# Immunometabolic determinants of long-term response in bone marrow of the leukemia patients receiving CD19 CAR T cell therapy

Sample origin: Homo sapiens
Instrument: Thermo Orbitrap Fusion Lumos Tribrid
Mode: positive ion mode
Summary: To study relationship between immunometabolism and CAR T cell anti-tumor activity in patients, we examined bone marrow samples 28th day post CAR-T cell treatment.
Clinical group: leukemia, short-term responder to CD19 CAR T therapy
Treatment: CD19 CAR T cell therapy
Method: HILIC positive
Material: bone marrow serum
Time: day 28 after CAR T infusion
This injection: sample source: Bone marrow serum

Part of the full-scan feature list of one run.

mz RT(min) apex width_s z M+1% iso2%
473.110 8.19 4.5e5 3 - - -
451.129 8.19 4.0e5 4 - - -
442.128 8.19 3.7e5 4 - - -
391.191 8.19 3.2e5 2 - - -
107.060 8.19 3.1e5 4 - - -
301.088 8.19 3.0e5 4 - - -
509.157 8.19 2.5e5 4 - - -
487.176 8.20 7.9e5 4 1 26 -
231.145 8.20 6.6e5 3 - - -
464.110 8.20 4.9e5 4 - - -
99.055 8.20 2.1e5 7 - - -
180.102 8.21 5.0e5 4 - - -
443.212 8.21 2.1e5 4 - - -
182.115 8.22 4.9e5 4 - - -
515.146 8.22 2.2e5 4 - - -
101.060 8.23 1.9e5 5 - - -
134.081 8.24 1.1e6 4 - - -
225.208 8.24 7.7e5 29 - - -
231.170 8.24 7.6e5 4 1 13 -
367.150 8.24 4.4e5 3 - - -
104.071 8.24 4.2e5 5 - - -
139.123 8.24 3.2e5 30 - - -
506.145 8.24 3.1e5 4 - - -
406.132 8.24 2.6e5 5 1 21 -
389.132 8.24 2.2e5 3 - - -
360.150 8.24 2.0e5 4 - - -
174.087 8.24 1.9e5 5 - - -
158.154 8.24 1.8e5 18 - - -
90.055 8.25 2.1e6 3 1 4 -
423.064 8.25 3.2e5 4 - - -
443.150 8.27 1.8e6 4 1 20 -
120.003 8.27 8.3e5 2 - - -
465.131 8.27 4.4e5 3 1 17 -
90.055 8.28 1.2e6 5 - - -
399.186 8.28 6.5e5 3 1 15 -
284.009 8.28 2.1e5 7 - - -
120.003 8.29 1.6e6 5 - - -
118.086 8.29 1.0e6 25 1 6 -
132.077 8.29 4.6e5 7 - - -
521.159 8.29 2.0e5 2 - - -
408.309 8.29 1.9e5 11 - - -
83.060 8.30 1.2e6 5 - - -
295.129 8.30 8.8e5 3 1 16 -
203.053 8.30 3.5e5 2 - - -
317.111 8.30 2.9e5 3 - - -
266.173 8.30 2.7e5 6 - - -
332.033 8.30 2.1e5 4 - - -
281.048 8.30 1.9e5 2 - - -
80.131 8.31 1.1e6 7 - - -
304.176 8.31 8.8e5 3 1 16 -
212.975 8.31 6.7e5 4 - - -
259.093 8.31 4.7e5 4 - - -
358.996 8.31 3.1e5 3 - - -
339.093 8.31 2.3e5 3 - - -
190.993 8.32 2.0e6 4 1 6 -
126.136 8.32 1.5e6 15 - - -
74.096 8.32 1.2e6 10 - - -
355.160 8.32 9.0e5 4 1 13 -
87.044 8.32 3.9e5 5 - - -
393.116 8.32 2.9e5 3 - - -
168.099 8.32 2.8e5 4 - - -
402.960 8.32 2.8e5 3 - - -
380.978 8.32 2.4e5 3 - - -
250.178 8.32 2.3e5 16 - - -
202.006 8.32 2.0e5 6 - - -
166.086 8.33 9.0e5 4 1 17 -
421.106 8.33 7.4e5 3 1 12 -
283.084 8.33 3.2e5 3 - - -
252.020 8.33 2.6e5 29 - - -
417.198 8.33 2.5e5 5 - - -
244.075 8.33 2.3e5 2 - - -
261.102 8.33 1.9e5 2 - - -
336.067 8.35 5.1e5 4 - - -
176.128 8.35 4.0e5 4 - - -
314.085 8.36 1.1e6 4 1 9 -
274.092 8.36 9.6e5 4 1 15 -
124.087 8.36 6.0e5 15 1 6 -
128.953 8.36 2.2e5 8 - - -
305.109 8.36 2.1e5 3 - - -
232.129 8.36 1.8e5 4 - - -
261.145 8.37 1.1e6 3 - - -
80.131 8.37 9.7e5 5 - - -
83.060 8.37 9.0e5 3 - - -
283.127 8.37 3.4e5 3 - - -
149.096 8.37 2.4e5 71 - - -
226.069 8.39 1.6e6 3 1 7 -
289.090 8.39 1.5e6 3 1 13 -
355.098 8.39 1.1e6 3 1 14 -
270.033 8.39 1.0e6 4 1 11 -
106.086 8.39 8.1e5 19 - - -
451.130 8.39 6.7e5 2 - - -
473.112 8.39 6.2e5 2 1 20 -
311.134 8.39 5.0e5 4 1 15 -
284.134 8.39 4.2e5 4 1 12 -
204.087 8.39 4.1e5 3 - - -
377.079 8.39 3.7e5 3 - - -
495.094 8.39 2.8e5 2 - - -
517.076 8.39 2.8e5 3 - - -
429.148 8.39 2.2e5 2 - - -
349.090 8.39 2.2e5 3 - - -
